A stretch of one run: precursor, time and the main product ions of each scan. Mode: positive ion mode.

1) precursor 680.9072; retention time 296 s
355.264 : 100
373.276 : 64
356.267 : 30
447.245 : 17
419.262 : 13
374.277 : 12
651.901 : 9
431.274 : 9
465.254 : 9
651.384 : 9
614.385 : 8
357.280 : 8
437.780 : 8
614.899 : 8
428.272 : 8
456.255 : 8
437.269 : 7
614.429 : 6
269.190 : 6
419.766 : 6
456.755 : 6
159.113 : 6
429.210 : 5
632.921 : 5
247.173 : 5
466.243 : 5
215.186 : 5
224.122 : 5
429.101 : 5
660.900 : 5
458.739 : 5
573.721 : 5
652.377 : 5
228.182 : 5
614.141 : 5
623.406 : 5

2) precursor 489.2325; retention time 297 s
465.251 : 100
431.277 : 68
447.244 : 61
453.261 : 44
456.246 : 37
429.232 : 29
432.285 : 27
80.947 : 25
466.262 : 19
433.256 : 19
411.226 : 17
430.222 : 15
456.746 : 13
454.260 : 11
440.737 : 11
483.276 : 11
82.945 : 10
430.259 : 9
448.248 : 9
449.736 : 9
396.211 : 8
379.183 : 8
438.252 : 8
189.168 : 8
229.152 : 7
410.019 : 7
157.096 : 7
185.137 : 7
199.152 : 7
355.259 : 7
233.155 : 6
469.238 : 6
120.081 : 6
133.100 : 6
378.243 : 6
387.329 : 6

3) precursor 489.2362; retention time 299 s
465.254 : 100
447.240 : 67
411.216 : 25
432.266 : 23
466.259 : 23
429.230 : 23
483.266 : 22
454.258 : 21
80.949 : 20
489.232 : 16
453.256 : 16
456.248 : 12
431.269 : 12
109.101 : 11
308.902 : 10
144.087 : 10
361.076 : 10
412.951 : 10
179.033 : 9
193.065 : 9
392.027 : 9
180.933 : 9
415.239 : 9
452.249 : 9
157.098 : 9
229.162 : 9
311.062 : 8
149.129 : 8
265.103 : 8
309.258 : 8
366.062 : 8
438.223 : 8
319.793 : 7
433.242 : 7
140.069 : 7
470.272 : 7

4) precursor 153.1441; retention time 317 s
99.095 : 100
96.079 : 90
109.063 : 90
116.002 : 72
125.106 : 72
84.959 : 68

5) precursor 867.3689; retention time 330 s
453.170 : 100
454.169 : 45
455.160 : 11
226.946 : 4
570.928 : 4
80.948 : 3
801.587 : 3
824.721 : 3
665.124 : 3

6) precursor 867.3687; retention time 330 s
453.169 : 100
454.171 : 24
455.172 : 11
562.814 : 3

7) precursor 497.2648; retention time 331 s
437.191 : 100
277.074 : 28
438.196 : 25
90.977 : 20
292.126 : 16
162.101 : 15
295.087 : 14
83.061 : 12
453.249 : 12
453.168 : 11
168.938 : 11
372.820 : 10
307.147 : 10
84.066 : 9
184.924 : 9
289.073 : 9
193.957 : 9
252.901 : 7
437.093 : 7
313.099 : 6
291.062 : 6
337.105 : 6

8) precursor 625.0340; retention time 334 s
622.029 : 100
540.006 : 18
623.032 : 15
477.987 : 6
558.017 : 6
455.989 : 4
393.974 : 4
475.995 : 3

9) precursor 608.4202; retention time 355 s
357.280 : 100
358.283 : 31
449.258 : 15
431.248 : 13
467.269 : 11
339.268 : 8
450.257 : 7
468.275 : 5
412.270 : 5
359.283 : 4
421.280 : 4
243.213 : 4
403.264 : 4

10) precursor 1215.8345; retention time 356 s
823.541 : 100
824.543 : 57
825.546 : 16
829.557 : 13
437.264 : 5
431.256 : 4
830.562 : 4
826.545 : 3

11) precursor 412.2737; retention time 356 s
357.278 : 100
358.283 : 24
195.138 : 11
275.199 : 10
221.154 : 9
161.130 : 9
247.169 : 9
395.230 : 9
121.103 : 6
215.179 : 6
135.115 : 6
207.138 : 5
133.101 : 5
339.270 : 5
263.199 : 4
95.087 : 4
229.201 : 4
107.085 : 4
340.272 : 3
175.154 : 3
321.259 : 3
261.187 : 3
148.120 : 3
93.072 : 3

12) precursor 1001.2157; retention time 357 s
608.420 : 100
608.919 : 69
609.422 : 25
357.279 : 10
609.922 : 9
823.539 : 6
599.414 : 3

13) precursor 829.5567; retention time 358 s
437.264 : 100
437.193 : 44
438.265 : 30
415.280 : 8
757.517 : 8
455.275 : 7
438.194 : 6
416.284 : 5
439.270 : 5
829.557 : 5
357.282 : 4
825.545 : 4
758.512 : 3
617.893 : 3

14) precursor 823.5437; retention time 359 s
823.535 : 100
431.246 : 18
437.260 : 11
449.262 : 8
450.260 : 8
627.390 : 8
467.270 : 6
437.186 : 5
432.255 : 5
628.394 : 5
627.887 : 5
775.525 : 4
609.377 : 3
430.206 : 3
821.422 : 3
619.384 : 3
434.264 : 3
127.041 : 2
432.283 : 2
248.949 : 2
795.376 : 2
433.103 : 2
609.420 : 2
401.212 : 2
469.280 : 2
619.892 : 2
429.179 : 2
821.512 : 2
434.294 : 2
416.288 : 2
589.246 : 2
601.157 : 2
629.898 : 2
315.232 : 2
550.186 : 2
757.505 : 2

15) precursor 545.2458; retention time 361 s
499.235 : 100
517.244 : 29
471.250 : 23
517.274 : 23
500.239 : 22
437.258 : 21
81.057 : 18
481.212 : 17
449.251 : 16
491.225 : 15
152.000 : 15
155.074 : 14
411.196 : 14
521.230 : 13
473.255 : 13
437.684 : 13
451.708 : 13
163.146 : 12
301.015 : 12
413.924 : 12
476.184 : 12
255.206 : 11
220.930 : 11
519.240 : 11
482.032 : 11
204.944 : 11
297.986 : 11
307.056 : 10
358.906 : 10
410.877 : 10
324.959 : 10
332.930 : 10
357.276 : 10
209.073 : 9
498.216 : 9
441.231 : 8

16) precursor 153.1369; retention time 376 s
153.139 : 100
82.030 : 10
83.080 : 8
137.093 : 7
97.091 : 6
96.082 : 5
138.060 : 5
111.094 : 5

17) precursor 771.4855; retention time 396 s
771.489 : 100
226.952 : 74
357.280 : 38
362.927 : 27
158.961 : 18
83.051 : 13
275.225 : 12
354.982 : 12
510.237 : 12
128.959 : 12
252.875 : 11
545.185 : 11
121.111 : 10
359.287 : 10
733.888 : 9
295.853 : 8
358.286 : 8
174.193 : 8
361.369 : 8
232.909 : 8
285.841 : 8
339.270 : 8
355.023 : 8
582.946 : 8
431.923 : 8
363.856 : 7
582.112 : 7
437.204 : 7
683.305 : 7
384.910 : 7
636.839 : 7
314.857 : 6
614.761 : 6
388.892 : 6
422.924 : 5
431.085 : 5

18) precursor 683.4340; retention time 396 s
683.431 : 100
90.977 : 12
344.092 : 9
451.254 : 9
530.888 : 8
109.098 : 8
140.071 : 7
355.065 : 7
299.066 : 7
345.242 : 7
303.149 : 7
349.160 : 7
533.371 : 7
386.012 : 6
199.098 : 6
254.878 : 6
285.008 : 6
436.881 : 6
600.115 : 6
422.899 : 6
437.195 : 5
226.945 : 5
679.919 : 5
227.131 : 5
343.115 : 5
667.446 : 5
83.059 : 4
81.067 : 4
513.890 : 4
409.098 : 4

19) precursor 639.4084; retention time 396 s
639.410 : 100
123.115 : 6
199.096 : 5
293.172 : 5
418.866 : 5
573.233 : 5
377.207 : 5
427.295 : 4
421.363 : 4
505.248 : 4
460.857 : 4
90.978 : 4
188.893 : 4
283.260 : 4
230.961 : 4
85.103 : 4
311.290 : 4
405.847 : 4
391.190 : 4
637.385 : 4
226.951 : 3
301.141 : 3
630.450 : 3
252.880 : 3
535.277 : 3
158.968 : 3
284.262 : 3
481.231 : 3
284.818 : 3
636.438 : 3
537.813 : 2

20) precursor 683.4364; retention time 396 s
683.431 : 100
80.950 : 10
158.966 : 10
226.953 : 10
118.049 : 8
343.135 : 7
625.794 : 7
456.847 : 6
270.893 : 6
212.207 : 6
289.191 : 6
242.847 : 5
85.104 : 5
385.292 : 5
185.077 : 5
345.797 : 5
355.883 : 5
348.207 : 5
681.467 : 5
268.278 : 5
248.987 : 5
365.018 : 5
227.876 : 4
267.002 : 4
343.091 : 4
562.090 : 4
296.868 : 4
375.125 : 4
412.091 : 4
287.010 : 4
674.580 : 4
90.975 : 3
162.908 : 3
185.005 : 3
265.254 : 3
471.277 : 3

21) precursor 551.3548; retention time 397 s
551.358 : 100
345.234 : 17
157.077 : 6
345.020 : 6
141.126 : 5
184.897 : 5
86.099 : 5
283.839 : 5
447.295 : 5
537.807 : 5
549.535 : 5
321.206 : 4
488.405 : 4
548.392 : 4
186.088 : 4
548.509 : 4
547.488 : 4
80.944 : 4
215.085 : 4
135.040 : 4
128.955 : 4
549.322 : 4
416.282 : 3
418.156 : 3
229.154 : 3
437.273 : 3
87.036 : 3
549.481 : 3

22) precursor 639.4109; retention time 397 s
639.409 : 100
637.111 : 9
226.939 : 7
200.956 : 7
513.247 : 7
320.868 : 7
173.019 : 6
170.018 : 6
363.867 : 6
212.997 : 6
299.102 : 6
423.333 : 6
605.219 : 6
125.020 : 6
243.124 : 6
176.036 : 5
637.360 : 5
226.879 : 5
323.149 : 5
370.800 : 5
336.887 : 4
343.216 : 4
636.449 : 4
310.922 : 3
311.299 : 3
367.308 : 3
162.910 : 3
303.195 : 3

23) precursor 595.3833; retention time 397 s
595.386 : 100
252.878 : 29
320.862 : 21
184.886 : 20
200.952 : 14
311.297 : 10
128.951 : 9
284.269 : 9
216.955 : 8
185.891 : 7
354.998 : 7
390.834 : 7
331.202 : 7
187.157 : 7
158.963 : 6
174.949 : 6
183.107 : 6
341.356 : 5
97.061 : 5
241.113 : 5
312.332 : 5
445.294 : 5
387.204 : 5
192.065 : 5
405.043 : 4
237.097 : 4
255.212 : 4
409.099 : 4
531.377 : 4
547.244 : 4
414.775 : 4
546.711 : 4
429.915 : 3
509.418 : 3

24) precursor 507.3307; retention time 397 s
507.327 : 100
421.317 : 12
224.885 : 11
489.350 : 11
381.191 : 11
158.965 : 10
490.298 : 10
118.973 : 9
282.861 : 9
294.860 : 9
256.278 : 8
349.231 : 8
333.205 : 7
274.888 : 7
505.135 : 7
200.947 : 7
295.063 : 7
486.348 : 7
221.107 : 6
329.174 : 6
370.193 : 6
357.288 : 6
319.082 : 6
168.986 : 5
210.200 : 5
175.034 : 5
439.268 : 5
185.887 : 5

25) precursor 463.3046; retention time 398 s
463.304 : 100
203.060 : 11
408.191 : 11
335.182 : 8
200.955 : 7
447.231 : 7
444.294 : 6
404.211 : 6
90.974 : 5
281.053 : 5
337.158 : 5
184.896 : 4
397.149 : 4

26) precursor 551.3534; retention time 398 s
551.354 : 100
345.239 : 8
437.256 : 6
240.931 : 6
311.295 : 6
485.344 : 6
186.085 : 6
396.852 : 6
112.052 : 5
199.100 : 5
266.889 : 5
369.126 : 5
191.077 : 5
156.068 : 5
209.078 : 5
344.850 : 5
491.431 : 5
438.849 : 4
454.053 : 4
484.174 : 4
157.077 : 4
345.133 : 3
548.374 : 3
167.113 : 3
242.944 : 3

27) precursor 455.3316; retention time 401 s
455.331 : 100
184.888 : 33
437.212 : 20
256.141 : 13
252.873 : 12
182.109 : 9
220.933 : 9
162.912 : 9
420.098 : 8
357.168 : 8
340.353 : 8
438.215 : 7
447.287 : 7
284.278 : 7
330.099 : 7
359.099 : 7
453.291 : 7
90.980 : 7
113.059 : 7
185.892 : 7
211.091 : 7
198.934 : 6
289.215 : 6
234.172 : 6
166.990 : 5
253.881 : 5
255.238 : 5
190.921 : 5
389.254 : 4
223.088 : 4
436.224 : 4

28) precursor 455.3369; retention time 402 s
455.335 : 100
184.891 : 14
83.062 : 5
175.038 : 5
346.785 : 4
158.972 : 4
209.073 : 4
345.235 : 4
452.494 : 4
213.231 : 4
162.067 : 4
283.258 : 4
136.074 : 3
133.067 : 3
182.894 : 3
116.032 : 3
109.099 : 3
80.948 : 3
388.228 : 2
365.102 : 2
415.285 : 2
200.205 : 2
226.953 : 2

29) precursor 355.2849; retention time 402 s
355.282 : 100
165.095 : 14
147.117 : 12
133.067 : 11
119.052 : 11
149.136 : 10
115.053 : 9
96.090 : 8
117.006 : 7
119.073 : 7
182.887 : 7
90.979 : 7
298.273 : 7
184.898 : 7
121.099 : 7
255.199 : 7
78.985 : 6
134.073 : 6
195.134 : 6
115.044 : 6
97.044 : 6
105.071 : 6
162.909 : 6
115.006 : 5
145.100 : 5
157.103 : 5
183.121 : 5
149.075 : 5
353.248 : 5
131.054 : 5
137.066 : 5
147.083 : 5
151.080 : 5
185.892 : 5
353.173 : 5
295.239 : 4

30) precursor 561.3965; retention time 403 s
561.403 : 100
226.955 : 13
184.890 : 13
304.910 : 10
83.011 : 9
344.184 : 8
287.825 : 8
357.140 : 8
248.941 : 8
325.933 : 7
514.042 : 7
546.579 : 7
559.527 : 7
332.162 : 7
291.098 : 7
390.853 : 6
359.146 : 6
394.265 : 6
365.280 : 6
288.940 : 5
382.128 : 5
221.920 : 5
559.138 : 5
252.874 : 4
428.262 : 4
499.379 : 4

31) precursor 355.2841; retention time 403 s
355.281 : 100
78.987 : 15
101.043 : 14
133.064 : 13
82.942 : 13
107.085 : 10
155.084 : 8
211.154 : 8
149.063 : 8
221.152 : 8
89.043 : 7
243.179 : 7
315.278 : 7
121.050 : 7
80.946 : 7
91.020 : 7
151.079 : 7
131.051 : 6
265.195 : 6
150.058 : 6
125.136 : 6
97.049 : 6
235.124 : 6
145.099 : 6
217.196 : 6
353.352 : 6
193.124 : 5
267.119 : 5
109.102 : 5
113.043 : 5
135.048 : 5
229.197 : 5
82.985 : 4

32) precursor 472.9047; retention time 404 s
200.954 : 100
194.989 : 29
226.934 : 29
443.331 : 25
142.937 : 23
184.882 : 23
388.198 : 23
283.244 : 18
131.118 : 17
213.051 : 16
471.314 : 16
287.066 : 13
137.018 : 12

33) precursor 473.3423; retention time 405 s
473.343 : 100
200.953 : 41
266.976 : 11
413.173 : 9
337.237 : 9
122.108 : 9
192.983 : 7
289.152 : 7
185.892 : 6
385.197 : 5
471.318 : 4

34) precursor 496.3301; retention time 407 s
226.951 : 100
158.964 : 98
496.335 : 50
90.977 : 39
252.881 : 22
307.201 : 17
253.878 : 15
493.223 : 14
338.167 : 12
294.940 : 11
346.784 : 11
454.279 : 11
269.247 : 10
125.093 : 10
294.874 : 10
494.306 : 10
297.281 : 10
231.133 : 9
349.242 : 9
365.190 : 9
226.876 : 9
249.092 : 9
83.060 : 8
207.006 : 8
371.158 : 8
364.810 : 7
420.425 : 7
453.260 : 7
459.076 : 7
347.131 : 7
327.798 : 6
437.193 : 6

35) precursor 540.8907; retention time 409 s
200.951 : 100
311.291 : 20
256.267 : 15
158.970 : 14
283.262 : 9
538.588 : 6
184.885 : 6
226.879 : 5
313.168 : 5
349.232 : 5
197.128 : 5
275.282 : 5
131.048 : 5
201.959 : 5
263.122 : 5
205.084 : 5
257.067 : 5
226.947 : 4
257.275 : 4
312.322 : 4
479.348 : 4
371.166 : 4
270.955 : 4
274.093 : 4
324.808 : 4
404.968 : 4
458.990 : 4
360.986 : 3
336.921 : 3
462.429 : 3

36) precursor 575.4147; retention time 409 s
575.411 : 100
200.952 : 39
437.267 : 17
186.996 : 14
538.297 : 13
446.312 : 12
285.158 : 11
517.609 : 11
437.186 : 11
227.085 : 9
546.272 : 9
338.929 : 8
557.414 : 8
159.971 : 8
424.824 : 8
346.804 : 7
216.915 : 7
235.097 : 7
344.791 : 7
360.228 : 7
362.924 : 7
407.664 : 7
521.242 : 6
174.953 : 6
561.522 : 6
190.918 : 5
441.291 : 5
505.247 : 5
128.948 : 5
573.509 : 5

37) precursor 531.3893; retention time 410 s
531.387 : 100
226.953 : 27
90.976 : 18
283.265 : 18
262.872 : 10
120.989 : 9
379.153 : 9
124.086 : 8
366.789 : 8
191.072 : 7
192.926 : 6
476.307 : 6
184.887 : 6
245.844 : 6
128.955 : 6
462.254 : 6
311.305 : 5
528.312 : 5
447.080 : 5
359.056 : 5
321.862 : 4
200.974 : 4
171.063 : 4
206.245 : 3

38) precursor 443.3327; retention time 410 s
443.337 : 100
128.956 : 12
239.240 : 7
341.019 : 7
109.103 : 7
393.296 : 7
311.292 : 6
179.070 : 6
359.035 : 5
184.886 : 3
317.173 : 3
377.244 : 3

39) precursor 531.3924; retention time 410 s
531.386 : 100
283.264 : 31
158.965 : 14
128.958 : 10
226.951 : 9
384.960 : 8
349.190 : 8
261.183 : 7
483.106 : 6
457.275 : 6
262.866 : 6
177.094 : 6
252.866 : 6
90.975 : 5
268.931 : 5
393.043 : 5
439.785 : 5
529.534 : 5
349.889 : 5
236.959 : 5
123.083 : 5
250.990 : 5
278.987 : 5
473.362 : 4
429.163 : 4
348.817 : 4
528.505 : 4
184.895 : 4
249.111 : 4
433.258 : 3

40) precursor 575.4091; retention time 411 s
575.409 : 100
200.953 : 16
207.032 : 12
331.268 : 12
90.979 : 11
233.052 : 10
184.891 : 10
371.172 : 9
458.862 : 9
346.780 : 8
506.264 : 8
371.227 : 7
394.115 : 7
242.845 : 7
140.960 : 7
427.302 : 7
347.781 : 6
328.189 : 6
392.229 : 6
327.230 : 5
415.314 : 5
517.384 : 5
572.464 : 5
389.214 : 5
573.507 : 4

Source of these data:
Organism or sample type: Prevotella sp. oral taxon 472
Acquired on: maXis
Strain: Prevotella sp. F0295
Medium: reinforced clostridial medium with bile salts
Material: bacterial culture
Method: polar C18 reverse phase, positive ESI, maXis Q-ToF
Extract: methanol
Time: 72 h anaerobic incubation
Project: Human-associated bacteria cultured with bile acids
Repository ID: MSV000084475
